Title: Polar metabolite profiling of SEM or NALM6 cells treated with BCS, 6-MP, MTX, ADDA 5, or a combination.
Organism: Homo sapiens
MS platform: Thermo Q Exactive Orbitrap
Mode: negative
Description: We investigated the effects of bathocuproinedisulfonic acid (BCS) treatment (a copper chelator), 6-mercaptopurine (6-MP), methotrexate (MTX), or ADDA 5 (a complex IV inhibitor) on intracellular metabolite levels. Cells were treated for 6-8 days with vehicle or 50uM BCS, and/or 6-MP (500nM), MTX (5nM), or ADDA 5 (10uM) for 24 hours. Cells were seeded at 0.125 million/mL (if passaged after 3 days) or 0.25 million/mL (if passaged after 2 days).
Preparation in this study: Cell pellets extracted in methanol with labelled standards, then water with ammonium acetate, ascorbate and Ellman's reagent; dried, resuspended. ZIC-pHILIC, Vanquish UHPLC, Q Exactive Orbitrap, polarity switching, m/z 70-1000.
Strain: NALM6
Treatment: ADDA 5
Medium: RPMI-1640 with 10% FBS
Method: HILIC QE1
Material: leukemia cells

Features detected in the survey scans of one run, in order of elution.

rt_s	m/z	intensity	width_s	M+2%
691	123.999	3.0e6	7	6
691	306.986	2.8e6	5	9
691	165.040	2.7e6	7	-
691	127.004	2.5e6	10	-
691	138.020	2.1e6	8	-
691	182.010	1.7e6	8	-
691	270.992	1.4e6	7	5
691	425.039	1.2e6	3	-
691	407.028	1.1e6	3	-
691	257.982	1.1e6	5	7
691	304.996	1.1e6	3	-
691	213.982	1.0e6	10	-
691	422.027	7.4e5	4	-
691	364.991	5.8e5	5	17
691	134.047	5.8e5	8	-
691	127.999	5.8e5	11	-
691	202.941	5.7e5	7	-
691	172.958	5.5e5	10	-
691	169.014	5.4e5	10	-
691	517.998	5.1e5	5	-
691	122.025	5.0e5	10	-
691	126.020	5.0e5	8	-
691	505.989	4.8e5	5	-
691	172.025	4.4e5	8	-
691	138.986	4.2e5	8	-
692	582.980	6.7e5	5	18
693	128.035	4.7e6	10	-
693	482.962	2.0e6	5	-
693	169.992	1.7e6	8	-
693	338.989	1.6e6	5	-
693	335.017	1.4e6	7	8
693	481.978	9.1e5	4	1
693	458.903	8.6e5	5	52
693	136.040	8.5e5	10	-
693	366.970	7.5e5	5	6
693	255.233	7.0e5	5	-
693	335.063	6.9e5	5	-
693	109.041	5.1e5	10	-
693	136.994	4.3e5	8	-
706	306.986	6.6e6	3	10
706	135.030	5.2e6	5	-
706	458.903	4.7e6	4	54
706	169.992	4.4e6	7	-
706	270.992	3.3e6	4	-
706	335.017	3.2e6	4	6
706	128.035	2.8e6	5	-
706	337.042	2.0e6	4	-
706	319.031	1.8e6	4	-
706	229.977	1.7e6	4	-
706	335.062	1.5e6	4	-
706	382.966	1.4e6	4	-
706	257.982	1.2e6	4	-
706	364.991	1.0e6	4	30
706	481.978	1.0e6	4	-
706	105.019	9.2e5	5	-
706	363.038	8.8e5	4	-
706	381.048	8.4e5	4	-
706	548.992	7.7e5	4	-
706	517.998	7.0e5	4	-
706	390.068	6.5e5	4	-
706	400.976	6.4e5	4	-
706	295.886	6.2e5	4	-
706	248.973	6.0e5	4	-
706	313.005	6.0e5	4	-
706	229.959	5.7e5	4	-
706	366.970	5.6e5	4	-
706	291.036	5.6e5	4	-
706	338.989	5.6e5	4	-
706	410.960	5.3e5	4	-
706	421.063	5.1e5	4	-
706	482.962	5.0e5	4	-
706	259.985	4.8e5	4	-
706	461.058	4.7e5	4	-
706	449.058	4.7e5	4	-
706	297.883	4.6e5	4	-
706	382.063	4.6e5	4	-
706	426.938	4.5e5	4	-
706	381.981	4.4e5	4	-
706	388.946	4.4e5	4	-
711	182.010	1.0e6	5	-
711	257.982	9.5e5	3	-
711	145.014	6.1e5	7	-
711	364.991	6.1e5	3	-
711	255.233	4.2e5	3	-
714	423.023	6.0e5	3	-
719	257.982	1.9e6	5	17
719	423.023	1.2e6	4	-
719	364.991	6.5e5	5	-
719	425.039	5.4e5	7	-
719	315.995	5.5e5	5	-
721	394.965	7.4e6	6	8
721	306.986	1.3e6	8	-
721	335.017	9.8e5	5	10
727	315.995	8.2e5	5	3
731	306.986	2.2e6	8	-
731	335.017	1.2e6	9	12
731	366.970	7.6e5	4	-
731	256.955	6.5e5	4	-
731	364.991	4.9e5	4	17
734	147.030	1.2e6	8	-
734	105.019	8.9e5	8	-
734	172.958	5.4e5	8	-
736	175.025	3.4e6	8	-
736	135.030	3.0e6	8	7
736	361.042	2.9e6	5	3
736	127.004	2.4e6	8	-
736	129.019	1.2e6	8	-
736	521.984	1.0e6	5	-
736	136.040	8.3e5	8	-
736	255.233	6.1e5	4	-
736	110.025	6.0e5	8	-
736	257.982	5.9e5	9	-
736	337.042	5.7e5	5	-
736	122.025	5.0e5	8	-
736	126.020	4.2e5	8	-
737	315.995	6.6e5	4	-
745	128.035	3.6e6	10	-
745	175.025	3.0e6	7	6
745	361.042	2.4e6	7	3
745	105.019	1.6e6	18	-
745	127.004	1.6e6	7	-
745	106.996	1.6e6	7	-
745	138.020	1.6e6	7	-
745	306.986	1.6e6	7	8
745	169.992	1.5e6	7	4
745	335.017	1.4e6	8	9
745	315.995	9.4e5	5	-
745	216.015	5.4e5	8	-
745	337.042	5.0e5	7	-
745	366.970	4.6e5	7	10
745	257.982	4.4e5	8	28
745	117.019	4.4e5	7	-
745	134.047	4.3e5	7	-
745	141.019	4.3e5	7	-
745	219.015	4.3e5	8	-
749	88.988	2.1e6	8	-
749	111.009	1.8e6	16	-
749	101.025	1.5e6	12	-
749	99.009	1.2e6	12	-
749	315.995	1.1e6	3	-
749	80.965	1.1e6	7	-
749	88.004	9.1e5	12	-
749	75.009	8.7e5	8	-
749	87.009	7.6e5	12	-
749	129.031	7.0e5	12	-
749	96.970	6.8e5	10	-
749	166.015	6.1e5	20	-
749	76.970	5.0e5	8	-
749	163.025	4.6e5	12	-
749	161.009	4.4e5	13	-
752	94.981	3.8e6	8	-
752	80.965	5.4e5	7	-
754	347.026	2.0e6	3	-
754	306.986	1.2e6	3	-
759	175.025	5.4e6	7	-
759	347.026	5.4e6	3	2
759	306.986	4.3e6	3	8
759	335.017	4.1e6	3	7
759	128.035	4.0e6	7	-
759	127.004	3.6e6	7	-
759	135.030	3.5e6	7	15
759	145.014	2.6e6	7	-
759	138.020	2.5e6	7	-
759	169.992	2.4e6	7	-
759	361.042	2.0e6	3	3
759	123.999	1.9e6	7	-
759	172.958	1.9e6	7	-
759	182.010	1.7e6	7	-
759	229.977	1.1e6	3	-
759	191.020	1.1e6	20	-
759	289.003	1.1e6	3	24
759	154.947	1.0e6	7	-
759	136.040	1.0e6	7	-
759	257.982	9.5e5	3	9
759	397.016	8.8e5	3	-
759	126.020	8.6e5	7	-
759	165.041	8.6e5	7	-
759	229.959	8.1e5	4	16
759	123.009	8.0e5	7	-
759	382.966	8.0e5	3	-
759	232.925	7.9e5	3	-
759	110.025	7.4e5	20	-
759	426.937	7.1e5	3	10
759	364.991	6.9e5	3	27
759	295.885	6.9e5	3	-
759	474.898	6.9e5	3	46
759	255.233	6.8e5	5	-
759	366.970	6.4e5	5	-
759	122.025	6.3e5	7	-
759	311.880	5.9e5	3	-
759	134.047	5.4e5	7	-
759	293.176	5.3e5	4	-
759	458.903	5.3e5	3	61
759	259.010	5.2e5	3	-
759	337.042	4.9e5	3	-
759	297.883	4.8e5	3	-
759	142.999	4.6e5	10	-
759	521.984	4.4e5	4	-
759	410.960	4.3e5	3	-
759	170.010	4.1e5	7	-
767	175.025	7.1e6	7	4
767	128.035	4.5e6	12	-
767	127.004	4.0e6	10	-
767	306.986	3.7e6	3	10
767	335.017	3.5e6	3	8
767	145.014	3.5e6	10	-
767	135.030	3.0e6	10	12
767	169.992	3.0e6	10	4
767	138.020	2.4e6	8	-
767	182.010	2.2e6	10	-
767	106.996	2.1e6	5	-
767	361.042	1.9e6	3	-
767	347.026	1.7e6	3	3
767	123.999	1.5e6	5	-
767	189.004	1.4e6	8	-
767	229.977	1.4e6	3	2
767	185.987	1.4e6	5	-
767	143.976	1.3e6	5	-
767	191.020	1.3e6	10	-
767	123.009	1.2e6	5	-
767	289.003	1.1e6	3	23
767	337.042	1.1e6	3	-
767	187.966	1.0e6	7	-
767	165.040	1.0e6	5	-
767	382.966	8.4e5	3	7
767	397.016	8.0e5	3	-
767	172.958	8.0e5	10	-
767	364.991	7.0e5	3	13
767	136.040	6.8e5	10	-
767	169.014	6.7e5	5	-
767	257.982	6.6e5	3	10
767	134.047	6.5e5	8	-
767	152.012	6.4e5	5	-
767	142.999	5.8e5	10	-
767	295.885	5.8e5	3	-
767	366.971	5.7e5	5	17
767	293.176	5.7e5	3	-
767	152.989	5.3e5	5	-
767	126.020	5.2e5	8	-
767	255.233	5.2e5	3	-
767	297.883	5.2e5	3	-
767	122.025	5.0e5	10	-
767	229.959	4.9e5	3	-
767	426.938	4.7e5	3	13
767	154.947	4.5e5	5	-
767	458.903	4.2e5	3	42
767	410.960	4.1e5	3	11
770	129.019	2.3e6	12	-
770	147.030	2.3e6	10	-
770	105.019	1.4e6	12	-
770	115.004	7.5e5	10	-
770	110.025	7.1e5	12	-
770	99.009	6.8e5	10	-
770	117.019	5.0e5	10	-
770	166.015	4.5e5	8	-
772	306.986	1.4e6	3	-
778	175.025	6.5e6	7	-
778	335.017	4.6e6	3	8
778	306.986	4.5e6	3	8
778	128.035	3.9e6	7	-
778	145.014	3.3e6	5	-
778	135.030	3.1e6	7	13
778	169.992	3.1e6	7	-
778	138.020	2.7e6	7	-
778	182.010	1.6e6	7	-
778	229.977	1.5e6	3	-
778	595.993	1.1e6	4	9
778	373.042	9.2e5	4	-
778	136.040	8.7e5	5	-
778	382.965	8.6e5	4	-
778	289.020	8.6e5	4	8
778	366.971	8.3e5	3	-
778	337.042	8.3e5	4	-
778	293.176	8.0e5	3	-
778	110.025	7.6e5	5	-
778	361.042	7.0e5	3	-
778	257.982	6.9e5	3	8
778	397.016	6.8e5	3	-
778	295.885	6.1e5	4	71
778	364.991	6.0e5	3	47
778	255.233	5.8e5	3	-
778	134.047	5.7e5	5	-
778	289.003	5.6e5	4	-
778	347.026	5.1e5	4	-
778	232.925	4.8e5	4	-
778	426.938	4.8e5	4	14
778	309.019	4.7e5	4	-
778	319.031	4.7e5	3	-
778	126.020	4.6e5	5	-
778	142.999	4.5e5	5	-
778	248.973	4.3e5	4	-
778	345.058	4.1e5	4	-
785	394.965	7.0e6	3	-
785	289.021	1.9e6	4	-
785	145.014	1.8e6	13	-
785	335.017	1.4e6	4	-
785	306.986	1.3e6	4	-
785	110.025	8.5e5	5	-
785	229.977	7.0e5	4	5
785	240.052	4.5e5	4	-
785	337.042	4.2e5	4	-
790	289.021	4.2e6	3	2
790	240.052	3.3e6	3	-
790	306.986	2.5e6	3	11
790	127.004	2.4e6	7	-
790	138.020	2.3e6	7	-
790	335.017	2.3e6	3	7
790	106.996	2.1e6	7	-
790	342.045	1.5e6	3	-
790	216.052	1.4e6	7	-
790	123.999	1.4e6	7	-
790	172.958	1.3e6	7	-
790	154.948	9.0e5	7	-
790	595.993	8.4e5	3	11
790	366.970	7.2e5	3	-
790	335.063	6.4e5	3	-
790	255.233	6.4e5	3	-
790	229.977	6.3e5	3	-
790	337.042	6.3e5	3	-
790	232.925	6.2e5	3	-
790	257.982	5.8e5	3	11
790	185.987	5.7e5	5	-
790	126.020	5.5e5	8	-
790	123.009	5.2e5	7	-
790	293.176	5.0e5	3	-
790	382.965	4.8e5	3	-
790	172.062	4.6e5	5	-
790	134.047	4.4e5	13	-
790	364.991	4.3e5	3	-
790	284.042	4.2e5	4	-
793	111.009	1.1e6	13	-
793	166.015	4.7e5	15	-
798	335.063	4.4e5	5	-
798	394.966	5.8e6	7	1
798	289.021	1.6e6	8	-
803	147.030	4.4e6	15	-
803	129.019	3.8e6	15	-
803	105.019	2.1e6	23	-
803	191.020	1.6e6	8	-
803	99.009	1.2e6	15	-
803	115.004	9.0e5	15	-
803	117.019	8.0e5	15	-
803	161.009	5.2e5	7	-
805	213.982	5.2e6	5	-
805	175.025	4.0e6	5	-
805	320.063	2.9e6	6	-
805	306.986	2.4e6	4	8
805	335.017	2.3e6	4	10
805	302.052	2.0e6	5	-
805	319.013	1.5e6	4	3
805	229.977	8.4e5	7	4
805	366.971	5.7e5	10	-
805	240.052	5.1e5	4	-
805	364.991	4.7e5	4	-
805	382.966	4.4e5	4	-
811	94.981	5.4e6	13	-
811	111.009	1.1e6	13	-
811	101.024	1.1e6	13	-
811	99.009	9.6e5	13	-
811	75.009	9.0e5	13	-
811	166.015	8.5e5	11	-
811	80.965	8.2e5	13	-
811	129.031	7.8e5	13	-
811	122.025	7.5e5	11	-
811	87.009	7.0e5	13	-
811	103.004	6.1e5	13	-
811	96.970	4.3e5	11	-
811	255.233	4.2e5	14	-
814	366.970	4.7e5	3	-
824	191.020	7.5e5	5	-
826	147.030	4.3e6	5	-
826	129.019	3.7e6	7	-
826	105.019	2.9e6	7	-
826	306.986	2.5e6	4	9
826	335.017	2.4e6	4	11
826	319.013	2.1e6	3	4
826	127.004	2.0e6	7	-
826	106.996	1.8e6	18	-
826	335.008	1.4e6	3	18
826	229.977	1.2e6	3	-
826	115.004	1.1e6	7	-
826	111.009	1.1e6	5	-
826	136.040	1.1e6	7	-
826	99.009	1.0e6	5	-
826	117.019	9.8e5	5	-
826	101.024	9.5e5	5	-
826	347.026	8.1e5	11	-
826	129.031	7.7e5	5	-
826	251.016	7.2e5	5	-
826	137.036	6.1e5	43	-
826	255.233	6.0e5	7	-
826	293.176	5.8e5	4	-
826	232.925	5.0e5	4	-
826	166.015	4.7e5	7	-
826	257.982	4.5e5	7	-
826	173.009	4.4e5	7	-
826	163.025	4.3e5	5	-
832	319.013	1.2e6	4	-
832	131.083	8.1e5	16	-
832	154.947	8.0e5	11	-
